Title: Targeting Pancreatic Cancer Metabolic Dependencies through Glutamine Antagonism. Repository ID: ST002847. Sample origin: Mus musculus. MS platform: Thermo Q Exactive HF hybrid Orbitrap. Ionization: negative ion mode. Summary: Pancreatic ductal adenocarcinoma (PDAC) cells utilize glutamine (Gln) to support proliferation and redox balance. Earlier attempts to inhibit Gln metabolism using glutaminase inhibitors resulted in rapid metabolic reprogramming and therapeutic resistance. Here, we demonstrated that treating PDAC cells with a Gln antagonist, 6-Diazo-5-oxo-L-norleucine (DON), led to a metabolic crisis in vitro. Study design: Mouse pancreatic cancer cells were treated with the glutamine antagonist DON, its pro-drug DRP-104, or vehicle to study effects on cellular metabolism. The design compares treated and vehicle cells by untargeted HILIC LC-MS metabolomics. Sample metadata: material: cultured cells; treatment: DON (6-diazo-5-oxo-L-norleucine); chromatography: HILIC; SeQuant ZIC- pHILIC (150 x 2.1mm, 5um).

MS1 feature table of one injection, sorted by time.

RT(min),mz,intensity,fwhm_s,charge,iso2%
21.07,154.9807,2.7e4,11,-,-
21.11,91.0055,4.4e4,8,-,-
21.11,183.1121,4.1e4,18,-,-
21.11,156.9539,2.9e4,12,-,-
21.13,172.9988,5.5e4,8,-,-
21.13,91.0369,4.2e4,11,-,-
21.16,173.1037,3.0e4,10,-,-
21.16,121.8928,2.8e4,8,-,-
21.20,94.9960,1.2e5,15,-,-
21.20,94.9624,1.1e5,7,-,-
21.20,158.9431,5.1e4,63,-,-
21.20,154.9108,2.7e4,6,-,-
21.20,76.9564,2.6e4,6,-,-
21.23,169.0974,7.3e4,75,-,-
21.23,121.8902,2.9e4,11,-,-
21.25,93.0176,2.9e4,14,-,-
21.27,94.9626,1.2e5,27,-,-
21.27,172.9163,6.3e4,7,-,-
21.27,127.9831,5.0e4,15,-,-
21.27,91.0050,4.8e4,33,-,-
21.27,134.9722,3.5e4,8,-,-
21.27,132.8666,3.4e4,53,-,-
21.29,77.9684,3.9e4,67,-,-
21.29,111.0075,2.9e4,109,-,-
21.32,128.0356,4.3e4,12,-,-
21.32,154.9817,3.1e4,12,-,-
21.32,195.9049,2.9e4,77,-,-
21.32,121.8913,2.7e4,7,-,-
21.34,94.9961,1.2e5,30,-,-
21.34,172.9977,7.1e4,24,-,-
21.34,76.9810,3.2e4,24,-,-
21.36,91.0364,4.7e4,24,-,-
21.36,166.0915,2.8e4,16,-,-
21.38,167.0566,3.2e4,70,-,-
21.45,154.9808,3.2e4,24,-,-
21.50,121.8925,2.7e4,13,-,-
21.54,94.9630,1.2e5,20,-,-
21.54,156.9430,3.7e4,60,-,-
21.56,128.0348,4.7e4,131,-,-
21.56,166.0925,3.1e4,19,-,-
21.59,94.9964,1.3e5,22,-,-
21.59,135.9698,8.9e4,106,-,-
21.59,194.9390,5.8e4,195,-,-
21.59,93.0176,3.6e4,26,-,-
21.61,156.9436,3.5e4,29,-,-
21.61,121.8926,2.8e4,14,-,-
21.63,114.9350,1.8e5,11,-,-
21.66,94.9914,1.7e5,45,-,-
21.66,158.9430,5.6e4,16,-,-
21.68,170.0199,3.8e4,48,-,-
21.68,91.0056,3.7e4,14,-,-
21.68,166.0156,2.7e4,18,-,-
21.70,91.0369,4.5e4,22,-,-
21.70,76.9813,3.1e4,22,-,-
21.74,139.0059,1.2e5,115,-,-
21.77,172.9167,6.6e4,22,-,-
21.77,127.9834,4.7e4,22,-,-
21.77,154.9123,2.9e4,18,-,-
21.84,94.9958,1.0e5,14,-,-
21.84,155.9460,6.8e4,64,-,-
21.84,204.9123,3.6e4,223,-,-
21.86,93.0176,3.8e4,20,-,-
21.86,154.9112,3.1e4,60,-,-
21.86,121.8927,2.7e4,12,-,-
21.88,114.9350,1.8e5,29,-,-
21.88,172.9156,6.5e4,18,-,-
21.88,127.9826,5.0e4,35,-,-
21.91,94.9626,1.2e5,19,-,-
21.91,172.9994,3.9e4,7,-,-
21.91,132.8666,3.4e4,46,-,-
21.91,135.0292,3.3e4,31,-,-
21.91,76.9566,3.2e4,60,-,-
21.91,166.0143,3.1e4,35,-,-
21.97,166.0913,2.8e4,12,-,-
22.00,94.9959,1.0e5,8,-,-
22.04,121.8906,2.8e4,7,-,-
22.06,94.9915,1.7e5,22,-,-
22.11,127.9834,4.2e4,8,-,-
22.13,172.9168,5.5e4,12,-,-
22.13,179.0552,3.1e4,106,-,-
22.15,94.9963,1.2e5,12,-,-
22.15,172.9987,6.7e4,10,-,-
22.18,196.9280,2.8e4,79,-,-
22.20,94.9915,1.8e5,7,-,-
22.20,91.0054,4.7e4,12,-,-
22.20,76.9568,3.0e4,10,-,-
22.20,166.0152,3.0e4,12,-,-
22.22,127.9825,4.9e4,22,-,-
22.22,134.9719,4.5e4,205,-,-
22.31,155.9459,7.1e4,23,-,-
22.31,80.9640,6.9e4,180,-,-
22.31,167.0568,3.4e4,73,-,-
22.34,114.9350,1.8e5,16,-,-
22.34,94.9960,1.2e5,14,-,-
22.36,94.9633,6.8e4,9,-,-
22.36,128.0350,4.5e4,139,-,-
22.36,76.9810,3.2e4,30,-,-
22.36,170.0199,2.6e4,18,-,-
22.38,156.9433,3.9e4,8,-,-
22.38,121.8916,2.6e4,11,-,-
22.43,169.0974,7.3e4,114,-,-
22.43,172.9154,6.6e4,22,-,-
22.43,166.0141,3.3e4,22,-,-
22.45,94.9626,1.2e5,26,-,-
22.45,91.0050,4.6e4,22,-,-
22.45,93.0176,3.7e4,15,-,-
22.45,154.9110,3.1e4,22,-,-
22.45,76.9565,3.0e4,22,-,-
22.49,158.9432,4.2e4,26,-,-
22.52,172.9977,7.0e4,22,-,-
22.52,91.0365,4.8e4,30,-,-
22.52,167.0567,3.5e4,23,-,-
22.52,166.0919,3.3e4,30,-,-
22.52,154.9811,3.3e4,30,-,-
22.54,96.9761,1.5e5,433,-,-
22.54,94.9631,1.0e5,8,-,-
22.56,127.9834,4.1e4,20,-,-
22.56,76.9569,3.0e4,19,-,-
22.56,166.0156,2.7e4,20,-,-
22.58,93.0176,3.4e4,7,-,-
22.63,114.9350,1.7e5,32,-,-
22.63,170.0200,3.6e4,22,-,-
22.63,233.9233,3.2e4,342,-,-
22.63,121.8918,2.9e4,14,-,-
22.65,77.9684,4.1e4,99,-,-
22.67,94.9962,1.3e5,20,-,-
22.72,94.9629,1.2e5,5,-,-
22.72,172.9167,6.2e4,15,-,-
22.72,154.9122,2.9e4,20,-,-
22.74,134.9722,3.8e4,14,-,-
22.74,121.0282,3.8e4,101,-,-
22.79,174.9538,1.5e5,179,-,-
22.79,406.9009,6.8e4,215,-,-
22.79,167.0568,2.9e4,20,-,-
22.81,139.0058,1.2e5,52,-,-
22.81,165.0185,9.0e4,185,1,-
22.81,158.9432,4.4e4,18,-,-
22.83,94.9623,9.0e4,8,-,-
22.83,172.9150,6.3e4,9,-,-
22.83,91.0364,4.5e4,8,-,-
22.86,174.9462,4.0e4,16,-,-
22.86,179.0555,2.8e4,18,-,-
22.86,156.9542,2.7e4,102,-,-
22.90,158.9431,3.6e4,12,-,-
22.92,94.9965,1.1e5,10,-,-
22.95,91.0369,4.8e4,10,-,-
22.95,154.9818,3.2e4,10,-,-
22.95,76.9813,3.1e4,14,-,-
22.95,254.9182,2.7e4,181,-,-
22.99,94.9627,1.2e5,25,-,-
22.99,172.9163,6.6e4,13,-,-
22.99,91.0053,4.7e4,11,-,-
22.99,166.0150,3.3e4,11,-,-
22.99,154.9117,3.0e4,11,-,-
22.99,76.9567,3.0e4,16,-,-
22.99,121.8924,2.7e4,22,-,-
22.99,132.8669,2.7e4,19,-,-
23.01,170.0200,3.6e4,22,-,-
23.03,135.0285,2.9e4,79,-,-
23.08,155.9459,6.5e4,82,-,-
23.08,78.9657,3.5e4,353,-,-
23.08,250.9468,3.4e4,189,-,-
23.08,158.9431,3.4e4,33,-,-
23.13,94.9962,1.3e5,11,-,-
23.13,94.9631,1.0e5,26,-,-
23.13,172.9985,6.7e4,10,-,-
23.13,91.0365,4.7e4,8,-,-
23.13,166.0923,3.2e4,10,-,-
23.13,76.9810,3.1e4,8,-,-
23.13,154.9810,3.1e4,8,-,-
23.13,156.9541,2.9e4,22,-,-
23.15,132.8666,3.6e4,115,-,-
23.15,174.9461,2.9e4,27,-,-
23.17,127.9834,4.1e4,15,-,-
23.17,76.9569,2.8e4,14,-,-
23.19,91.0055,4.7e4,10,-,-
23.19,93.0176,4.0e4,37,-,-
23.19,154.9121,2.8e4,10,-,-
23.22,94.9964,1.2e5,8,-,-
23.22,135.9698,7.8e4,48,-,-
23.22,328.9239,5.1e4,191,-,-
23.26,205.8315,7.2e4,280,-,-
23.26,172.9978,6.3e4,11,-,-
23.26,91.0365,4.8e4,11,-,-
23.26,76.9811,3.0e4,14,-,-
23.29,94.9960,1.2e5,9,-,-
23.31,121.8918,2.7e4,11,-,-
23.33,114.9350,1.7e5,12,-,-
23.33,314.8848,4.1e4,128,-,-
23.35,172.9151,5.8e4,11,-,-
23.35,170.0197,3.0e4,55,-,-
23.37,179.0555,2.9e4,15,-,-
23.40,94.9626,1.2e5,12,-,-
23.40,139.0058,1.1e5,14,-,-
23.40,156.9429,3.6e4,48,-,-
23.40,121.8890,2.8e4,8,-,-
23.42,172.9166,5.7e4,8,-,-
23.44,91.0056,4.2e4,11,-,-
23.47,165.0185,5.4e4,19,-,-
23.49,94.9961,1.3e5,8,-,-
23.49,172.9980,6.3e4,23,-,-
23.49,91.0365,4.9e4,21,-,-
23.49,156.9433,3.3e4,41,-,-
23.49,166.0918,3.2e4,22,-,-
23.49,76.9810,3.1e4,27,-,-
23.49,154.9810,2.9e4,26,-,-
23.49,170.0201,2.8e4,59,-,-
23.51,121.8908,2.8e4,10,-,-
23.54,139.0058,7.2e4,42,-,-
23.54,77.9684,4.1e4,67,-,-
23.54,167.0567,3.6e4,34,-,-
23.56,158.9428,3.4e4,44,-,-
23.58,172.9153,5.8e4,12,-,-
23.58,93.0176,3.5e4,11,-,-
23.63,114.9350,1.7e5,19,-,-
23.65,140.9772,3.3e4,25,-,-
23.76,121.8923,2.7e4,16,-,-
23.79,166.0927,3.0e4,8,-,-
23.79,128.0356,2.8e4,7,-,-
23.79,76.9813,2.6e4,7,-,-
23.81,312.0102,3.9e4,220,-,-
23.85,146.9647,3.5e4,51,-,-
23.88,166.0155,3.1e4,16,-,-
23.92,94.9962,1.2e5,24,-,-
23.92,140.9769,6.4e4,29,-,-
23.92,91.0368,5.0e4,14,-,-
23.92,172.9981,4.3e4,27,-,-
23.92,155.9463,3.5e4,16,-,-
23.92,179.0551,2.9e4,109,-,-
23.97,91.0055,4.9e4,16,-,-
23.99,158.9435,3.4e4,38,-,-
23.99,121.8893,2.8e4,7,-,-
24.06,203.8335,6.1e4,290,-,-
24.08,94.9963,1.1e5,7,-,-
24.08,244.9049,4.3e4,220,-,-
24.08,350.8692,2.9e4,49,-,-
24.10,114.9350,1.7e5,14,-,-
24.10,94.9625,1.1e5,15,-,-
24.10,168.0495,3.2e4,66,-,-
24.15,94.9960,1.1e5,8,-,-
24.19,169.0973,6.4e4,28,-,-
24.19,264.9075,3.6e4,72,-,-
24.19,310.8768,3.1e4,56,-,-
24.19,127.9833,3.1e4,9,-,-
24.19,166.0155,2.9e4,21,-,-
24.19,370.8714,2.7e4,41,-,-
24.19,121.8889,2.6e4,12,-,-
24.22,165.0185,2.8e4,26,-,-
24.24,91.0370,3.5e4,11,-,-
24.26,94.9629,1.0e5,9,-,-
24.26,139.0058,5.1e4,13,-,-
24.26,304.9000,2.8e4,51,-,-
24.31,94.9962,1.0e5,8,-,-
24.31,91.0365,5.1e4,14,-,-
24.31,167.0569,3.0e4,21,-,-
24.31,76.9811,2.7e4,23,-,-
24.33,93.0001,1.5e5,293,-,-
24.38,384.8745,4.7e4,13,-,-
24.38,396.8594,3.2e4,10,-,-
24.40,94.9958,7.2e4,47,-,-
24.40,376.8638,2.7e4,13,-,-
24.43,114.9350,1.7e5,23,-,-
24.43,91.0054,5.2e4,9,-,-
24.45,125.8986,1.5e5,130,-,-
24.50,100.9664,5.9e4,15,-,-
24.52,206.0458,3.0e4,11,-,-
24.55,683.4368,2.9e4,9,-,-
24.58,121.8888,1.7e5,12,-,-
24.58,121.9103,1.3e5,8,-,-
24.58,154.9464,4.9e4,12,-,-
24.60,184.9213,3.0e4,9,-,-
24.63,120.9707,5.9e4,9,-,-
24.63,314.9169,3.2e4,6,-,-
24.66,121.9112,1.8e5,7,-,-
24.66,77.9975,1.7e5,10,-,-
24.66,101.0031,1.4e5,12,-,-
24.66,141.0078,1.3e5,10,-,-
24.66,78.0314,1.2e5,20,-,-
24.66,77.9864,1.0e5,7,-,-
24.66,350.8691,5.2e4,5,-,-
24.66,77.9940,4.7e4,8,-,-
24.66,266.9284,4.0e4,12,-,-
24.66,77.9639,3.9e4,7,-,-
24.69,121.8451,1.1e5,9,-,-
24.69,121.8852,1.0e5,21,-,-
24.69,78.0086,1.0e5,17,-,-
24.69,78.0294,8.9e4,22,-,-
24.69,78.0069,7.8e4,20,-,-
24.69,162.5079,7.1e4,11,-,-
24.69,163.4114,6.7e4,29,-,-
24.72,140.9462,1.8e5,24,-,-
24.72,185.9751,1.7e5,23,-,-
24.72,206.8949,9.4e4,20,-,-
24.72,121.9347,7.6e4,9,-,-
24.72,77.9947,6.8e4,20,-,-
24.72,79.9975,5.7e4,33,-,-
24.76,77.9872,1.8e5,6,-,-
24.76,78.0209,1.7e5,23,-,-
24.76,420.8634,1.7e5,17,-,-
24.76,454.3501,1.6e5,21,-,-
24.76,121.9023,1.5e5,17,-,-
24.76,78.0158,1.4e5,13,-,-
24.76,78.0271,1.2e5,17,-,-
24.76,78.0263,1.0e5,19,-,-
24.76,506.6223,9.9e4,18,-,-
24.76,389.8757,9.8e4,23,-,-
24.76,349.3889,9.4e4,20,-,-
24.76,77.9763,9.2e4,13,-,-
24.76,121.9229,7.6e4,16,-,-
24.76,970.6797,7.1e4,11,-,-
24.76,686.2753,6.9e4,9,-,-
24.76,310.8770,6.8e4,26,-,-
24.76,241.9207,6.7e4,20,-,-
24.76,162.9276,6.1e4,26,-,-
24.76,374.8879,5.8e4,15,-,-
24.76,844.7171,5.5e4,13,-,-
24.76,142.9811,5.4e4,24,-,-
24.76,264.9072,4.6e4,15,-,-
24.79,121.9374,1.7e5,17,-,-
24.79,121.8481,1.6e5,19,-,-
24.79,580.3103,1.6e5,15,-,-
24.79,78.0004,1.5e5,22,-,-
24.79,78.0177,1.3e5,19,-,-
24.79,162.8834,1.2e5,21,-,-
24.79,166.9958,1.1e5,21,-,-
24.79,78.0351,1.1e5,13,-,-
24.79,78.0169,1.1e5,22,-,-
24.79,666.2771,1.1e5,18,2,-
24.79,791.7349,1.1e5,17,-,-
24.79,77.9954,1.1e5,18,-,-
24.79,586.8152,1.1e5,23,-,-
24.79,93.7404,9.4e4,15,-,-
24.79,121.9073,9.2e4,25,-,-
24.79,121.8252,9.1e4,21,-,-
24.79,719.2594,8.3e4,20,-,-
24.79,121.8612,7.9e4,27,-,-
24.79,256.9259,7.3e4,23,-,-
24.79,77.9844,7.2e4,19,-,-
24.79,225.9679,7.0e4,29,-,-
24.79,520.8434,6.5e4,19,-,-
24.79,87.2415,6.2e4,22,-,-
24.79,205.9649,6.0e4,10,-,-
24.79,156.9540,5.6e4,14,-,-
24.79,229.6848,5.5e4,26,-,-
24.79,414.8801,5.2e4,28,-,-
24.79,183.9830,5.2e4,17,-,-
24.79,402.7719,5.2e4,17,-,-
24.81,141.0070,1.8e5,20,-,-
24.81,692.7789,1.8e5,19,-,-
24.81,121.8967,1.7e5,18,-,-
24.81,758.7505,1.5e5,13,-,-
24.81,633.2923,1.5e5,15,2,-
24.81,121.8470,1.4e5,20,-,-
24.81,165.9722,1.3e5,9,-,-
24.81,121.9037,1.3e5,9,-,-
24.81,864.7134,1.2e5,21,-,-
24.81,166.9948,1.2e5,20,-,-
24.81,507.0351,1.1e5,17,-,-
24.81,78.0015,9.8e4,26,-,-
24.81,384.8751,9.1e4,17,-,-
24.81,78.0137,8.7e4,21,-,-
24.81,78.0185,8.3e4,25,-,-
24.81,315.4010,8.0e4,17,-,-
24.81,286.8894,7.6e4,26,-,-
24.81,121.8237,7.5e4,24,-,-
24.81,121.8747,7.3e4,17,-,-
24.81,402.8815,7.3e4,19,-,-
24.81,121.9575,6.9e4,26,-,-
24.81,121.8584,6.7e4,16,-,-
24.81,203.0041,6.5e4,26,-,-
24.81,124.0002,6.2e4,29,-,-
24.81,77.9647,6.1e4,21,-,-
24.81,80.0234,6.1e4,27,-,-
24.81,97.0042,5.9e4,15,-,-
24.81,767.4085,5.7e4,16,-,-
24.81,105.2290,5.2e4,18,-,-
24.81,78.0386,5.0e4,16,-,-
24.81,93.0176,4.9e4,88,-,-
24.81,547.0545,4.9e4,17,-,-
24.85,560.3130,1.7e5,15,-,-
24.85,124.9704,1.7e5,26,-,-
24.85,121.9360,1.6e5,20,-,-
24.85,121.8993,1.6e5,18,-,-
24.85,121.8460,1.5e5,20,-,-
24.85,163.4520,1.4e5,25,-,-
24.85,121.8636,1.4e5,17,-,-
24.85,78.0027,1.3e5,13,-,-
24.85,78.0146,1.2e5,13,-,-
24.85,162.4681,1.2e5,27,-,-
24.85,78.0252,1.1e5,21,-,-
24.85,601.8026,1.0e5,17,-,-
24.85,78.0280,1.0e5,15,-,-
24.85,506.6279,1.0e5,12,-,-
24.85,77.9769,1.0e5,20,-,-
24.85,527.3283,1.0e5,10,-,-
24.85,654.7857,9.7e4,14,-,-
24.85,507.0398,9.6e4,22,-,-
24.85,121.8734,9.5e4,19,-,-
24.85,121.9194,8.9e4,17,-,-
24.85,161.9509,8.0e4,17,-,-
